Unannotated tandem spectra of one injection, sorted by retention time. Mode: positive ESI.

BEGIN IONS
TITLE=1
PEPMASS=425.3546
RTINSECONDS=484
93.072 26
123.121 29
127.119 22
180.985 50
188.145 33
228.166 26
229.196 35
243.210 24
423.355 47
425.359 100
END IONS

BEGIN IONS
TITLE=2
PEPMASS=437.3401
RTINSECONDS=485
168.086 6
173.137 6
187.145 8
231.136 6
240.761 5
311.164 5
336.192 8
418.367 5
435.304 5
437.337 100
END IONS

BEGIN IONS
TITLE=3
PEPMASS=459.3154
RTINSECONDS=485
95.079 45
155.093 46
161.087 51
163.146 50
181.124 58
186.108 49
439.364 100
440.354 57
457.307 63
457.377 54
END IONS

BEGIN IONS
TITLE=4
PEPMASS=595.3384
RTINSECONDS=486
91.058 6
105.031 6
404.383 5
412.364 5
465.189 6
539.281 6
540.301 5
592.421 5
593.508 7
595.346 100
END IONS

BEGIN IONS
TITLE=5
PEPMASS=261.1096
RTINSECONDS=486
259.193 2
261.107 100
END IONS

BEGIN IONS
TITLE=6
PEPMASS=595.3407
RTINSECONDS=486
95.004 6
114.120 7
135.081 6
159.061 6
279.217 11
467.094 7
576.449 6
593.342 11
593.523 9
595.344 100
END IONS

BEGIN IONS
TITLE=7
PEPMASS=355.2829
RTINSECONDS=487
99.064 56
113.026 50
113.074 46
125.124 56
191.152 42
200.074 37
251.263 50
280.232 43
314.310 57
353.292 100
END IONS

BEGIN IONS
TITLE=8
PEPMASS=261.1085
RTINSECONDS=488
190.046 3
261.108 100
END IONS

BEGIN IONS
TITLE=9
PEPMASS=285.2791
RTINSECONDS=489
83.042 92
83.084 82
103.074 65
111.082 92
111.120 55
125.097 100
172.070 65
173.154 80
181.133 36
215.194 86
END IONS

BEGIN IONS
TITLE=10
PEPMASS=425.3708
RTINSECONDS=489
161.136 82
180.983 69
203.179 65
205.192 73
231.212 66
237.048 60
245.227 98
271.236 63
407.361 100
423.358 73
END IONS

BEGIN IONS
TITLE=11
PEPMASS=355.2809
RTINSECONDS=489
152.117 31
230.133 17
255.732 7
313.291 35
331.306 36
333.311 16
353.102 17
353.269 14
355.283 100
END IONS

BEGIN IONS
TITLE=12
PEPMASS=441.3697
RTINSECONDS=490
109.102 52
161.116 57
161.136 60
163.145 62
173.128 55
215.166 52
218.195 62
325.201 58
439.284 52
439.342 100
END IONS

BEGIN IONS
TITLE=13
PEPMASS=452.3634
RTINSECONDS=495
119.088 16
153.088 18
192.140 24
197.109 16
213.156 14
404.348 26
417.294 14
433.192 15
434.313 30
434.365 100
END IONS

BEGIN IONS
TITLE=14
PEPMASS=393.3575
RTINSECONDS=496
83.083 57
97.098 50
113.126 52
122.060 41
125.121 45
159.109 58
213.146 38
253.194 100
295.229 48
298.246 39
END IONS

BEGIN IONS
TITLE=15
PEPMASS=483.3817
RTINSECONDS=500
110.068 4
180.105 4
205.094 3
211.127 6
378.257 3
464.350 4
464.373 4
467.399 4
481.356 11
483.377 100
END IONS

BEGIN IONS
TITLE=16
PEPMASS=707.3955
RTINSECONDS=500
115.050 29
115.075 40
117.092 100
137.109 28
175.131 79
233.171 48
287.028 28
291.224 54
333.039 27
390.102 29
END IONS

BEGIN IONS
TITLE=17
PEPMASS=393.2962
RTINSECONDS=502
93.074 7
139.095 8
143.043 10
149.025 61
150.023 19
167.030 49
191.179 8
279.152 9
281.159 9
393.294 100
END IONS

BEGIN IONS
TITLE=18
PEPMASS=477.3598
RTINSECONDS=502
93.068 84
107.065 96
149.110 100
211.114 89
231.176 86
295.247 85
379.226 95
416.340 81
443.393 96
458.955 86
END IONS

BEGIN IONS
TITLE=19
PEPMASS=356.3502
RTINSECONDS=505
135.112 12
142.120 6
163.130 7
212.198 7
246.263 6
252.229 8
268.757 7
285.215 7
294.310 7
356.348 100
END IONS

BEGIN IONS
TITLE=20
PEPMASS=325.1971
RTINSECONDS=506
97.095 10
111.107 7
126.117 7
127.147 7
205.113 11
225.186 6
267.126 5
281.273 7
323.268 7
325.199 100
END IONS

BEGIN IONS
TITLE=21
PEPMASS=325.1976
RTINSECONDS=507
181.182 7
185.144 7
223.989 5
241.140 8
249.133 8
269.128 10
323.225 2
323.254 3
323.345 8
325.196 100
END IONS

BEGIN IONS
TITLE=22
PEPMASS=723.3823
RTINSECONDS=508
313.241 46
466.176 48
483.376 54
548.645 47
555.193 67
611.275 79
667.278 54
670.363 52
721.364 100
721.523 72
END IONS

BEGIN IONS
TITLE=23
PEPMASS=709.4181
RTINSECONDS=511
161.102 21
219.092 20
229.123 21
295.197 18
365.110 19
365.141 36
524.217 18
707.425 55
707.495 28
709.426 100
END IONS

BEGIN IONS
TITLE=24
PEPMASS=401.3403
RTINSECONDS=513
95.077 32
135.109 25
201.130 28
219.207 34
275.268 100
285.215 34
384.337 26
399.289 62
399.319 59
399.351 38
END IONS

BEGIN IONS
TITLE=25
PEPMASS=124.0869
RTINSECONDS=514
123.060 8
123.957 4
124.025 4
124.088 100
END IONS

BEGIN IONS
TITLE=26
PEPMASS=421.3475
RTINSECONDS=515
121.104 41
123.108 53
127.148 45
161.136 63
169.102 47
176.148 50
179.139 74
180.991 64
191.182 100
202.147 47
END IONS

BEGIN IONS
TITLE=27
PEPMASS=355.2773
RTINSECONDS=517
151.074 12
207.133 10
222.023 20
253.162 14
279.194 5
337.256 3
338.294 18
353.193 8
353.270 9
355.280 100
END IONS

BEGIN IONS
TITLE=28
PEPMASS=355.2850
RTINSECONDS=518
173.081 28
222.057 97
271.247 49
296.297 54
311.276 56
353.333 100
END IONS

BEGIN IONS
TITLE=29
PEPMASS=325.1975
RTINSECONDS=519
111.075 6
173.101 7
186.233 5
237.117 5
251.094 2
256.257 2
323.332 5
325.201 100
END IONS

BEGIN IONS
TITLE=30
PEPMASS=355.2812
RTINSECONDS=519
125.126 18
192.185 20
222.062 17
295.276 20
295.837 6
313.284 16
353.305 19
355.277 100
END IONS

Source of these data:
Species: Homo sapiens
Mass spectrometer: maXis
Sample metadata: extract: 80% methanol; method: reverse phase C18, positive ESI, maXis II; material: skin swab; treatment: decomposition of donor body outdoors; clinical group: deceased
Dataset: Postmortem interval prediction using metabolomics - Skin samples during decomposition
